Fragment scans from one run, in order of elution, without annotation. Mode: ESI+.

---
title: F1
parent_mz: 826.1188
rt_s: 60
x: [146.060, 188.069, 189.074, 205.096, 206.098, 227.078, 540.014, 622.030, 623.031, 624.034]
rel_int: [24, 336, 26, 140, 15, 10, 16, 999, 117, 24]

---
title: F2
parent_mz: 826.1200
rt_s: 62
x: [146.059, 188.070, 189.073, 205.097, 206.100, 249.059, 540.005, 622.028, 623.032, 624.035]
rel_int: [26, 322, 47, 166, 31, 16, 16, 999, 150, 23]

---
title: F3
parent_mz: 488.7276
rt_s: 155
x: [115.086, 120.080, 121.082, 129.063, 129.101, 155.079, 173.054, 175.119, 177.101, 191.117, 205.096, 212.138, 255.145, 256.147, 272.171, 276.135, 288.084, 326.182, 343.208, 344.211, 359.118, 458.236]
rel_int: [39, 999, 54, 52, 38, 38, 40, 98, 113, 44, 42, 44, 303, 38, 125, 79, 117, 37, 145, 53, 36, 96]

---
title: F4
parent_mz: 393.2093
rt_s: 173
x: [84.082, 86.097, 102.058, 120.080, 129.101, 130.086, 134.998, 136.072, 140.069, 155.079, 369.183, 393.209]
rel_int: [71, 53, 54, 91, 118, 61, 63, 59, 55, 67, 54, 999]

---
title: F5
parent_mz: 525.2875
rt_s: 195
x: [86.094, 104.053, 120.079, 126.053, 136.075, 175.116, 185.090, 187.107, 197.133, 201.122, 213.118, 291.095, 447.130, 525.288]
rel_int: [47, 57, 105, 39, 79, 46, 41, 57, 43, 64, 48, 43, 39, 999]

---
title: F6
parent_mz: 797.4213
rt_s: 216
x: [120.079, 136.074, 177.097, 205.096, 206.097, 211.143, 212.146, 221.099, 239.139, 240.142, 280.128, 337.147, 340.164, 362.133, 402.203, 415.203, 459.226, 460.229, 500.217, 578.297, 622.032, 797.418]
rel_int: [94, 122, 23, 84, 26, 183, 45, 30, 226, 36, 67, 46, 26, 20, 69, 76, 148, 67, 51, 27, 22, 999]

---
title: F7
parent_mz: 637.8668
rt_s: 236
x: [86.096, 120.085, 136.073, 171.147, 185.167, 199.181, 200.182, 213.157, 227.175, 311.081, 325.158, 326.242, 327.246, 333.062, 344.182, 344.684, 355.045, 385.047, 387.197, 404.230, 513.258, 558.057]
rel_int: [77, 50, 59, 55, 64, 290, 72, 61, 421, 102, 61, 97, 68, 999, 53, 54, 84, 60, 70, 58, 50, 49]

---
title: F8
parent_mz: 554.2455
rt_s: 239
x: [148.002, 211.143, 229.155, 494.229, 500.216, 501.220, 518.226, 519.230, 520.233, 536.235, 537.180, 537.239, 538.236, 540.236, 545.241, 554.246]
rel_int: [10, 6, 6, 12, 45, 14, 120, 52, 15, 292, 5, 94, 26, 7, 7, 999]

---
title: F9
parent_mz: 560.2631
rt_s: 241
x: [86.095, 136.073, 193.121, 201.123, 227.176, 476.099, 506.233, 517.201, 522.209, 524.245, 525.247, 535.218, 535.723, 539.264, 540.227, 542.252, 554.247, 555.243, 557.243, 558.253, 560.263]
rel_int: [12, 9, 6, 6, 7, 7, 18, 11, 8, 20, 12, 9, 7, 6, 11, 10, 14, 7, 16, 36, 999]

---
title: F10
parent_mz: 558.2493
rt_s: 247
x: [136.074, 241.999, 323.148, 341.236, 522.222, 555.256, 556.219, 558.248]
rel_int: [22, 24, 23, 25, 24, 25, 48, 999]

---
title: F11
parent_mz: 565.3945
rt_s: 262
x: [80.947, 175.120, 337.260, 445.228, 543.185, 563.310, 565.396]
rel_int: [55, 57, 56, 87, 71, 166, 999]

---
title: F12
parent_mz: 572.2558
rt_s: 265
x: [110.069, 140.062, 185.133, 199.143, 255.171, 353.178, 355.265, 373.272, 514.165, 515.181, 516.187, 517.186, 518.188, 534.199, 535.194, 536.199, 551.203, 552.202, 553.205, 554.251, 570.216, 572.256]
rel_int: [46, 40, 43, 38, 44, 36, 133, 48, 53, 107, 999, 309, 62, 437, 130, 71, 58, 198, 105, 182, 298, 326]

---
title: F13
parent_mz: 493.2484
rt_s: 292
x: [82.945, 173.128, 355.256, 393.204, 411.220, 412.222, 416.150, 429.232, 430.231, 431.276, 447.240, 448.245, 465.253, 466.256, 467.263, 469.250, 470.250, 483.264]
rel_int: [73, 60, 37, 57, 105, 61, 34, 312, 56, 146, 879, 316, 999, 407, 70, 63, 44, 165]

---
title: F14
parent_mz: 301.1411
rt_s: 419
x: [118.919, 136.930, 138.925, 154.940, 156.944, 162.943, 172.951, 174.944, 190.963, 192.957, 193.961, 210.967, 211.969, 228.977, 246.993]
rel_int: [117, 999, 29, 511, 34, 40, 312, 35, 86, 362, 28, 316, 47, 336, 43]

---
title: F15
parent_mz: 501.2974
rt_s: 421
x: [120.965, 145.997, 164.007, 176.990, 192.957, 195.002, 290.932, 308.943, 341.305, 342.310, 364.969, 381.298, 443.253, 444.259, 459.218, 461.264, 462.266, 477.230, 478.234, 495.238]
rel_int: [69, 33, 16, 31, 11, 133, 14, 29, 420, 61, 11, 38, 158, 22, 22, 999, 152, 46, 15, 11]

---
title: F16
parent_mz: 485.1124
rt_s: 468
x: [158.962, 197.070, 223.093, 225.051, 237.109, 283.263, 485.112]
rel_int: [35, 26, 39, 26, 28, 31, 999]

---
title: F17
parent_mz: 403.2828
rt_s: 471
x: [115.965, 119.083, 120.080, 121.084, 149.056, 150.067, 166.086, 181.079, 283.264, 293.182, 403.281]
rel_int: [34, 44, 999, 108, 39, 40, 281, 28, 27, 48, 316]

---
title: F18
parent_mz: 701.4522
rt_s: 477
x: [125.001, 184.072, 185.073, 216.924, 226.951, 237.109, 253.100, 295.130, 367.196, 368.194, 373.212, 374.215, 497.264]
rel_int: [59, 999, 42, 48, 103, 57, 40, 42, 55, 57, 731, 96, 65]

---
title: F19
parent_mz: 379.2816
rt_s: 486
x: [111.037, 129.047, 131.026, 193.084, 209.074, 319.191, 347.282, 363.316, 379.283]
rel_int: [808, 927, 408, 296, 556, 253, 348, 871, 999]

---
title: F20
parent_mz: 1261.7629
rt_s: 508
x: [126.053, 138.054, 144.064, 168.068, 186.075, 187.078, 204.086, 205.089, 327.229, 366.139, 367.143, 368.146, 377.242, 554.515, 572.527, 573.528, 756.545]
rel_int: [33, 19, 44, 23, 250, 21, 506, 34, 12, 999, 147, 25, 19, 36, 64, 26, 16]

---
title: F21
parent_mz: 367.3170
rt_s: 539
x: [109.101, 123.041, 149.057, 177.090, 179.066, 179.101, 197.079, 203.105, 209.077, 221.113, 223.098, 237.108, 255.125, 265.142, 277.143, 295.159, 307.156, 309.093, 365.160, 365.195, 365.228, 367.318]
rel_int: [52, 234, 45, 48, 57, 67, 62, 65, 192, 98, 68, 147, 46, 73, 45, 43, 95, 44, 141, 112, 70, 999]

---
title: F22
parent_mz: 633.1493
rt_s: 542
x: [90.978, 158.962, 195.100, 226.950, 237.110, 357.072, 631.487, 633.150]
rel_int: [30, 41, 12, 101, 13, 24, 15, 999]

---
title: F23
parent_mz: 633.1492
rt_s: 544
x: [123.040, 139.072, 158.961, 179.107, 184.069, 197.076, 211.091, 226.952, 237.118, 251.125, 271.110, 281.137, 291.154, 293.168, 299.058, 329.153, 357.064, 633.150]
rel_int: [101, 43, 68, 55, 50, 67, 46, 164, 59, 49, 78, 58, 52, 46, 46, 61, 54, 999]

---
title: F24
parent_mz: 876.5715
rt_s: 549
x: [86.096, 146.981, 147.985, 158.964, 184.072, 200.952, 216.922, 226.951, 336.927, 603.533, 604.533, 625.522, 626.522, 627.522, 747.505, 749.511, 750.511, 751.516, 806.555, 808.583, 809.586, 810.594]
rel_int: [45, 327, 47, 80, 207, 149, 36, 145, 51, 60, 46, 270, 157, 55, 32, 285, 145, 46, 45, 999, 590, 143]

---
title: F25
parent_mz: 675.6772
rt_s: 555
x: [97.101, 100.076, 121.097, 135.115, 149.130, 153.125, 163.150, 177.161, 184.072, 185.076, 200.951, 226.954, 247.243, 282.277, 303.305, 321.312, 322.319, 336.930, 338.341, 339.344, 404.905, 673.487]
rel_int: [58, 48, 46, 41, 43, 40, 60, 47, 362, 63, 506, 72, 52, 74, 67, 224, 44, 228, 999, 233, 42, 67]

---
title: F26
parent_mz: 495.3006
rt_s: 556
x: [90.976, 123.041, 158.963, 179.064, 184.891, 185.885, 191.068, 193.080, 197.078, 226.949, 237.107, 251.130, 285.136, 337.233, 381.205, 493.238, 493.281, 495.301]
rel_int: [161, 69, 363, 67, 98, 47, 49, 48, 47, 112, 45, 47, 51, 47, 58, 44, 73, 999]

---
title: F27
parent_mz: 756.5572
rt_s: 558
x: [146.981, 184.072, 756.560]
rel_int: [12, 153, 999]

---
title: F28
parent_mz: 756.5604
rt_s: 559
x: [184.072, 756.560]
rel_int: [108, 999]

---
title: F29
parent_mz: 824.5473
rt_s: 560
x: [140.067, 146.982, 158.963, 184.071, 216.928, 226.950, 645.483, 756.560, 757.564, 758.568, 759.569, 778.543, 779.551, 822.582]
rel_int: [15, 19, 27, 133, 14, 20, 11, 999, 486, 94, 13, 15, 12, 24]

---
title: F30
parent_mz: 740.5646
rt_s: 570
x: [81.071, 158.963, 184.074, 200.951, 216.922, 226.950, 263.232, 306.280, 336.928, 507.422, 560.504, 561.506, 578.516, 597.489, 598.490, 599.495, 601.524, 684.493, 737.506, 740.565]
rel_int: [5, 6, 21, 33, 12, 20, 6, 5, 18, 6, 14, 7, 6, 75, 31, 10, 7, 6, 6, 999]

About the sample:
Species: Mus musculus
Mass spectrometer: maXis
Preparation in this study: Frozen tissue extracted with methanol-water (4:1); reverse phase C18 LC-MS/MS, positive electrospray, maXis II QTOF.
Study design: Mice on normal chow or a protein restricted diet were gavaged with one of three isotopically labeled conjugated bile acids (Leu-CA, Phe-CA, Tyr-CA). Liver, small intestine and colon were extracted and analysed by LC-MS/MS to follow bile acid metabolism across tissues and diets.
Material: small intestine
Sex: female
Extract: methanol-water (4:1)
Treatment: gavage of labeled Leu-CA
Latitude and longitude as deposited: 32.88 N, 117.23 W
Method: C18 reverse phase, ESI positive, maXis II
Medium: protein restricted
Title: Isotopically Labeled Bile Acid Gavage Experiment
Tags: bile acids, stable isotope labeling
MassIVE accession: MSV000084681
